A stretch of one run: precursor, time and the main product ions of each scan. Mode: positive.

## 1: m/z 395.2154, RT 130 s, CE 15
strong (>30%): 208.2332 389.2343 166.9119 263.0417 291.3362 81.0008 227.9881 261.0103 196.0167 196.0460 286.2173 316.7961 330.0615 182.9629 319.0548 295.1939 331.0292 193.9995

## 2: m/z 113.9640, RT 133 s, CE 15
strong (>30%): 114.0909 114.0950 113.0243

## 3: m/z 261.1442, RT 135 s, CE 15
strong (>30%): 82.0404 129.9038 211.0867 133.9120 136.8625 84.9593 99.9695 111.0545 193.8626 164.9632 167.9195 192.8839 177.0042 160.0721 163.0430 175.9207 204.8658 133.1241

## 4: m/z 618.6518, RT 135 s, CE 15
strong (>30%): 205.1381 595.6478 456.3205 592.4625 493.8614 565.2540 601.6273 464.2594 565.8392 349.1339 452.9091 606.5897 494.2617 172.1100 559.2584 537.7205 544.5370 174.1067

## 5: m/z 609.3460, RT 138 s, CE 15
strong (>30%): 495.3634 446.1095 568.2405 402.9506 603.2245 506.5733 555.6191 591.2795 368.1483 460.7393 323.1853 511.7694 474.0005 179.0491 187.0912 397.0638 183.1512 440.2419

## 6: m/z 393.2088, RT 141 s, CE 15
strong (>30%): 393.2087

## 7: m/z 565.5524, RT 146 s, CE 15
strong (>30%): 363.1655 120.0828 278.0645 402.8846 153.0667 153.1896 362.1930 465.1595 268.0001 490.6615 411.1468 405.1360 412.2064 72.9882 253.2210 405.3846 410.1328 505.8920

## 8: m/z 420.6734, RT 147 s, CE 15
strong (>30%): 108.0824 261.1498 409.8065 198.0209 405.9401 213.0489 331.0370 330.1825 229.0089 169.0621 94.9977 282.0099 288.3326 222.9637 320.8454 248.1404 282.9779 333.7465

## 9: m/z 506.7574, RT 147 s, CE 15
strong (>30%): 437.2359 438.2402
medium (5-30%): 438.2321 226.1245 341.7708 225.1236 317.1353 434.6656 439.6873 439.1882 440.3249 468.1992 489.0989 439.2416 440.2540 212.0078 266.1167 268.0990

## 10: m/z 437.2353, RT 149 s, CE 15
strong (>30%): 437.2351

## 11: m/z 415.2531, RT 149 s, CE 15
strong (>30%): 89.0612 404.0833 178.9793 184.8678 220.0222 86.0966 248.8338 282.2602 245.0396 136.0407 151.8658 139.9343 366.3384 98.9620 249.8392 283.1494 342.8389 411.7957

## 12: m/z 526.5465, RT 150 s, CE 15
strong (>30%): 85.0404 86.0964 155.0482 172.0721 510.2144 252.0600 526.5477 159.0935 126.0533 295.1371 479.2405 269.0888 508.8654 450.2335 512.1837 87.0567 240.1336 399.1996

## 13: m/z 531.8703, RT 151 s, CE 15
strong (>30%): 286.9521 327.9815 136.0072 86.0981 172.0481 167.0858 267.9678 514.6849 168.1163 241.1232 504.2533 267.1082 464.0739 154.0611 270.0140 515.1437 87.0999 217.8471

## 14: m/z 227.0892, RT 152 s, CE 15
strong (>30%): 184.2385 157.9791 82.0856 134.0959 180.0090 122.9448 204.8353 149.9072 209.0185 107.9132 83.8684 178.0088 209.0508 193.0392 87.0775 72.9025 146.8402 111.1365

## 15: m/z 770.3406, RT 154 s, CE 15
strong (>30%): 252.2778 472.0412 610.7797 355.1688 761.9446 770.3444 358.1530 519.0916 231.1530 494.0294 482.1826 505.2254 231.0610 662.3573 129.1050 691.3815 770.3312 242.1108

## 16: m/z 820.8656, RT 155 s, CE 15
strong (>30%): 820.8607 713.3264
medium (5-30%): 737.8820 399.7119 626.3086 452.2095 238.0819 645.3208 759.7080 72.0806 364.1070 505.2249 587.0490 587.2952 520.4171 690.3469 560.2339 707.0639

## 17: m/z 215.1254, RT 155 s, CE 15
strong (>30%): 131.0726 161.0063 173.0954 156.8885 116.9304 136.9321 138.9633 141.0690 159.0125 138.1039 90.1044 133.9804 166.0772
medium (5-30%): 88.9165 100.9687 103.0528

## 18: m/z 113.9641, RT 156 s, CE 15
strong (>30%): 75.7950 98.6409

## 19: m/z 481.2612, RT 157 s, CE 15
strong (>30%): 481.2612

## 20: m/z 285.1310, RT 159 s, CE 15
strong (>30%): 209.8727 209.8787 188.8586 176.8748
medium (5-30%): 212.8725 238.9371 285.1302 220.8696 218.9063 160.0404 268.9669 227.8827 153.1904 110.0639 272.8086 210.8749 169.0437 239.9346

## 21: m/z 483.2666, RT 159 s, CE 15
strong (>30%): 483.2650 306.2460 340.9436 347.7319 349.9022 417.7621 440.9428 282.7819 290.9476 182.0939 378.6803 408.1888 84.0442 429.9939
medium (5-30%): 70.0677 332.2310 424.0780 262.1107

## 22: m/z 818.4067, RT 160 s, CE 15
strong (>30%): 818.4066 814.8000 815.4211 682.4719
medium (5-30%): 811.6001 492.4730 811.4127 815.3964 393.2692 770.3385 815.2009 814.9908 705.3054 807.8456 773.3893 790.4644 706.0378 811.6282

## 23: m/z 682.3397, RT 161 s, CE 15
strong (>30%): 195.0811 241.0811 379.1745 626.8269 129.1034 637.7634 84.0835 261.7091 672.9877 311.1757 262.1313 633.8079 367.3591 673.8327 84.0452 343.9931 476.1401 151.1096

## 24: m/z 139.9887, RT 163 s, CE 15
strong (>30%): 72.5629 98.9829 99.9657

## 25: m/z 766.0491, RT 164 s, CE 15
strong (>30%): 607.6090 762.1202 705.6176 187.0831 632.3049 520.0831 561.2914 260.1019 266.1570 553.1271 508.8633 486.9985 254.1131 531.7710 547.8983 580.4648 761.3776 347.7855

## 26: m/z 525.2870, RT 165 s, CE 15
strong (>30%): 525.2867

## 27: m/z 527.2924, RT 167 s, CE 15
strong (>30%): 527.2935
medium (5-30%): 339.8199
weak (<5%): 232.0684 269.0923 525.2944 296.8909 191.9884 392.7731 139.0529 476.2404 249.7905 271.9213 333.7584 179.0403 172.0670 401.8013 166.0598 174.9544

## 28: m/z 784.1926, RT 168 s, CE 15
strong (>30%): 356.1894 304.1742 311.1677 681.5250 586.0134 725.5475 728.9778 477.3050 499.2119 562.3533 555.2537 781.1872 384.7085 428.9297 706.0067
medium (5-30%): 327.8403 635.3163 666.9279

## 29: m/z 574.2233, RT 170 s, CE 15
strong (>30%): 233.0950 136.0746 188.1450 495.8772 445.6606 408.1322 457.8450 473.2453 169.0956 509.9634 449.2839 217.0800 540.4039 81.9685 109.0374 292.2013 520.6852
medium (5-30%): 257.9050

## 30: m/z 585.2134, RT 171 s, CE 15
strong (>30%): 573.6172 507.9263 585.2211 573.2797 345.0575 479.7702 367.0381 490.1725 198.1000 460.2064 511.5764 417.6845 419.8169 456.7417 232.8627 311.9665 432.7769 530.7885

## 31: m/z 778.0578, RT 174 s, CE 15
strong (>30%): 277.1905 308.7260 729.3748 130.8968 571.2626 274.0651 174.0956 425.7024 678.6641 772.6365 564.3507 637.5605 256.3051 269.7074 763.7098 773.2396 442.1566 191.1215

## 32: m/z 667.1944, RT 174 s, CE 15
strong (>30%): 554.2745 287.7578 543.2464 661.9842 435.8266 543.5887 419.9115 587.9518 598.4929 622.3255 357.1417 191.1184 306.8855 418.7751 490.1798 429.7519 548.0480 238.1372

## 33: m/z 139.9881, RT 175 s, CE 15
strong (>30%): 98.9617 100.9573
medium (5-30%): 111.0438 102.9542

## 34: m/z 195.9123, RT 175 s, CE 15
strong (>30%): 138.9664 156.9747 108.0564 136.0467 171.0303 85.9488
medium (5-30%): 72.9383 112.9915

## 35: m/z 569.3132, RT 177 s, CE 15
strong (>30%): 569.3134

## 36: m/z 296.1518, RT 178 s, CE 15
strong (>30%): 56.9766 137.0013 160.9180 112.9255 189.8667 236.8321 165.0699 83.9551 192.1018 280.8848 166.9341 204.8882 251.1298 293.7893 278.8301 193.9115 198.9014 126.9489

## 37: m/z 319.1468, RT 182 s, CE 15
strong (>30%): 251.8462 121.1032 235.8414 210.9584 128.8794 237.0901 113.9670 218.8437 281.7938 203.0843 152.8759 142.9782 136.0077 145.9690 294.1358 260.9051 216.8323
medium (5-30%): 144.0831

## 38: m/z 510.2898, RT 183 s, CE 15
strong (>30%): 453.7574 172.0809 263.0905 456.8092 308.8295 421.1080 351.8703 304.0653 425.7897 417.7145 349.7285 306.8229
medium (5-30%): 431.9973 325.7671 335.8034 451.7855 289.9714 411.4114

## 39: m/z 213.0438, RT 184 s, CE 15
strong (>30%): 152.9097 96.9627 170.9983 176.0363 92.9500 134.9413 174.8991 85.9443 171.0127 97.0117

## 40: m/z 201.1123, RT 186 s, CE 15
strong (>30%): 181.9243 150.8235 181.9830 86.0960 121.0644 125.0620 155.1521 119.0598 166.0395 156.1166 106.0191 177.8953 152.9232 183.0657 132.9679 171.1891 118.9659

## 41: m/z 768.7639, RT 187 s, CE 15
strong (>30%): 173.0949 682.3320 617.8170 90.0547 487.8046 764.7172 765.6777 103.0558 371.1950 638.4705 605.8745 129.1002 690.8569 547.2524 682.6325 311.2026 326.1933 404.3653

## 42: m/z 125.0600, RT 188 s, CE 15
strong (>30%): 67.2889

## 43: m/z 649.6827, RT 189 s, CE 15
strong (>30%): 430.3342 130.0497 84.0810 109.1154 495.3104 397.7240 391.8301 56.9432 116.0647 561.7972 199.0730 587.4983 129.1026 423.9821 147.0760 195.1108 427.2328 626.3172

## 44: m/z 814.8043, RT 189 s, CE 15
strong (>30%): 814.8038 811.2046 811.4199 806.4034 788.4136 800.0171 541.0392 782.3732 481.9102 659.1889 692.3148 277.2280
medium (5-30%): 84.0454 811.7990 570.7465 545.2808 637.3903 685.1177

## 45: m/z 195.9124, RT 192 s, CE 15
strong (>30%): 113.9624 67.9586 137.0955 138.9640 104.1211 112.9700 139.9500 165.0757 115.9647 120.9433

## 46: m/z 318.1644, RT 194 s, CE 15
strong (>30%): 241.1451 271.2749 215.8259 245.0673 268.7760 219.8234 62.9085 109.9846 209.8764 259.9047 207.8833 241.8277 247.2480 67.0101 201.8895 247.8877 189.0256 156.0054

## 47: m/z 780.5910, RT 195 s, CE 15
strong (>30%): 780.5883 780.5996 777.1912
medium (5-30%): 776.9903 624.5901 602.9772 757.5788 646.0141 754.3895 732.3685 84.0814 753.9794 460.7398 687.3018 459.2557 301.1154 749.8044 167.0347

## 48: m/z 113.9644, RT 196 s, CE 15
strong (>30%): 85.5385 83.3156

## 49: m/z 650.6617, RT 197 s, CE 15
strong (>30%): 459.2635 603.7769 649.1465 129.1023 604.3154 459.2527 410.2981 283.0908 557.9927 104.1370 597.6979 541.2811 191.0884 403.9830 383.2952 199.0724 227.7379 259.9982

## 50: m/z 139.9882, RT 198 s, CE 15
strong (>30%): 100.9580 102.0138
medium (5-30%): 98.9613

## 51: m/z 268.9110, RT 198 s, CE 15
strong (>30%): 210.8845 132.9048
medium (5-30%): 167.9126 229.0734 182.9319 116.0577 186.8806 191.9534 182.0372 150.9082 164.9240 190.8694 214.1837

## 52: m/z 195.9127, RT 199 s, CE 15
strong (>30%): 138.9650 98.9542 93.0713 156.9615
medium (5-30%): 113.9624 169.8496 186.9284 120.9575 160.1308

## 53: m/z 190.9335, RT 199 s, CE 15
strong (>30%): 188.8217 172.0385 107.0500 135.0460

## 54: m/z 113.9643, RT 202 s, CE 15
strong (>30%): 51.9138 69.0363 83.0524 96.1322
medium (5-30%): 77.0503 102.0941 83.1042 69.9583 102.8788 111.9832 107.9054

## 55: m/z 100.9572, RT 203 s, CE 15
strong (>30%): 52.4754

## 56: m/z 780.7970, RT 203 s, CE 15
strong (>30%): 770.5770 589.9984 601.9948
medium (5-30%): 537.0439 534.9365 657.4240 244.8843 636.1383 673.4429 194.9088 469.1655 309.1294 704.9968 198.8207 319.7924 428.4276 743.8752 676.0356

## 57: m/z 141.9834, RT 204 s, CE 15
strong (>30%): 100.9558 103.0117

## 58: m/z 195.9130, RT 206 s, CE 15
strong (>30%): 120.9529 153.0979 178.2025 138.9513 115.9635 156.9654 157.9545
medium (5-30%): 109.0559 60.9873 136.0475 135.9221 152.9147 113.9638 131.1366 137.0093 72.9380

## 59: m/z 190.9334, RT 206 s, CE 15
strong (>30%): 163.0211 90.9043 133.9020 103.0518 132.9075 132.0452 64.9526 100.9698 107.0486 150.9136

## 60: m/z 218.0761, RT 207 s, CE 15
strong (>30%): 118.9220 210.8748 116.0569 130.8994 72.9380 109.0127 120.9523 203.0837 128.0622 146.9068 108.9967 118.9646 106.0711
medium (5-30%): 143.0740 160.9000 149.9868 113.0078 139.9147

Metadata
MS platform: Waters SYNAPT G2-S
